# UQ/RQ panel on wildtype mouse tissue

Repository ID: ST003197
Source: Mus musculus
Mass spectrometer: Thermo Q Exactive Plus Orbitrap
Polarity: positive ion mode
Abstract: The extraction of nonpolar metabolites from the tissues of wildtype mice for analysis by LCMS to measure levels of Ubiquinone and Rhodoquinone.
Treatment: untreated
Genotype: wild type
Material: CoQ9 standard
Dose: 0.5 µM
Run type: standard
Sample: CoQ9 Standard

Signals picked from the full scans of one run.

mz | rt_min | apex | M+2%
729.408 | 9.70 | 1.6e4 | -
766.524 | 9.70 | 2.0e4 | -
890.791 | 9.70 | 1.8e4 | -
672.524 | 9.70 | 1.6e4 | -
914.747 | 9.70 | 3.7e4 | -
621.425 | 9.70 | 2.5e4 | -
770.604 | 9.70 | 1.6e4 | -
679.479 | 9.71 | 2.7e4 | -
677.461 | 9.71 | 2.5e4 | -
713.446 | 9.71 | 1.7e4 | -
676.449 | 9.71 | 2.4e4 | -
651.449 | 9.71 | 2.4e4 | -
809.601 | 9.71 | 2.0e4 | -
812.624 | 9.71 | 2.7e4 | -
784.588 | 9.71 | 1.8e4 | -
787.596 | 9.71 | 3.8e4 | -
811.606 | 9.71 | 2.8e4 | -
606.786 | 9.71 | 2.5e4 | -
758.573 | 9.71 | 2.2e4 | -
816.648 | 9.71 | 1.9e4 | -
794.610 | 9.71 | 1.8e4 | -
840.670 | 9.72 | 3.2e4 | -
650.436 | 9.72 | 3.0e4 | -
914.773 | 9.72 | 2.8e4 | -
678.692 | 9.72 | 2.4e4 | -
761.599 | 9.72 | 2.4e4 | -
680.691 | 9.72 | 2.2e4 | -
830.624 | 9.72 | 1.8e4 | -
834.601 | 9.72 | 1.7e4 | -
759.587 | 9.72 | 1.6e4 | -
912.738 | 9.72 | 3.3e4 | -
658.689 | 9.72 | 3.3e4 | -
648.672 | 9.72 | 3.1e4 | -
790.633 | 9.72 | 2.3e4 | -
647.681 | 9.72 | 2.2e4 | -
890.779 | 9.72 | 2.2e4 | -
835.590 | 9.72 | 2.2e4 | -
612.721 | 9.72 | 2.0e4 | -
845.625 | 9.72 | 2.0e4 | -
675.677 | 9.72 | 2.0e4 | -
662.716 | 9.72 | 1.8e4 | -
692.921 | 9.72 | 1.8e4 | -
607.779 | 9.72 | 1.7e4 | -
772.620 | 9.72 | 1.7e4 | -
660.703 | 9.72 | 1.6e4 | -
827.625 | 9.72 | 1.6e4 | -
831.623 | 9.72 | 1.5e4 | -
636.767 | 9.72 | 2.5e4 | -
679.690 | 9.72 | 2.5e4 | -
840.679 | 9.72 | 2.5e4 | -
688.726 | 9.72 | 2.1e4 | -
680.682 | 9.72 | 2.1e4 | -
707.686 | 9.72 | 1.9e4 | -
661.715 | 9.72 | 1.8e4 | -
801.611 | 9.72 | 1.8e4 | -
857.640 | 9.72 | 1.8e4 | -
824.651 | 9.72 | 1.7e4 | -
620.757 | 9.72 | 1.6e4 | -
622.746 | 9.72 | 3.5e4 | -
689.723 | 9.72 | 3.0e4 | -
676.679 | 9.72 | 2.6e4 | -
657.987 | 9.72 | 2.6e4 | -
657.692 | 9.72 | 2.3e4 | -
613.725 | 9.72 | 2.2e4 | -
649.675 | 9.72 | 2.1e4 | -
605.784 | 9.72 | 2.0e4 | -
677.690 | 9.72 | 1.9e4 | -
725.693 | 9.72 | 1.7e4 | -
796.648 | 9.72 | 1.7e4 | -
654.792 | 9.72 | 1.6e4 | -
623.745 | 9.73 | 3.5e4 | -
621.751 | 9.73 | 3.1e4 | -
700.769 | 9.73 | 2.8e4 | -
691.728 | 9.73 | 2.4e4 | -
841.687 | 9.73 | 2.3e4 | -
702.424 | 9.73 | 1.8e4 | -
846.609 | 9.73 | 1.7e4 | -
819.597 | 9.73 | 1.7e4 | -
726.700 | 9.73 | 1.6e4 | -
708.695 | 9.73 | 1.6e4 | -
625.759 | 9.73 | 3.0e4 | -
815.640 | 9.73 | 2.8e4 | -
624.749 | 9.73 | 2.3e4 | -
690.730 | 9.73 | 2.3e4 | -
798.628 | 9.73 | 1.8e4 | -
628.780 | 9.73 | 1.7e4 | -
864.634 | 9.73 | 1.6e4 | -
641.366 | 9.73 | 3.1e4 | -
812.639 | 9.73 | 2.5e4 | -
729.420 | 9.73 | 2.0e4 | -
603.784 | 9.73 | 1.9e4 | -
725.682 | 9.73 | 1.7e4 | -
803.628 | 9.73 | 1.6e4 | -
617.790 | 9.73 | 1.8e4 | -
604.781 | 9.73 | 1.7e4 | -
842.681 | 9.73 | 1.7e4 | -
635.769 | 9.73 | 1.7e4 | -
627.787 | 9.73 | 1.7e4 | -
602.786 | 9.74 | 1.8e4 | -
615.101 | 9.74 | 1.7e4 | 34
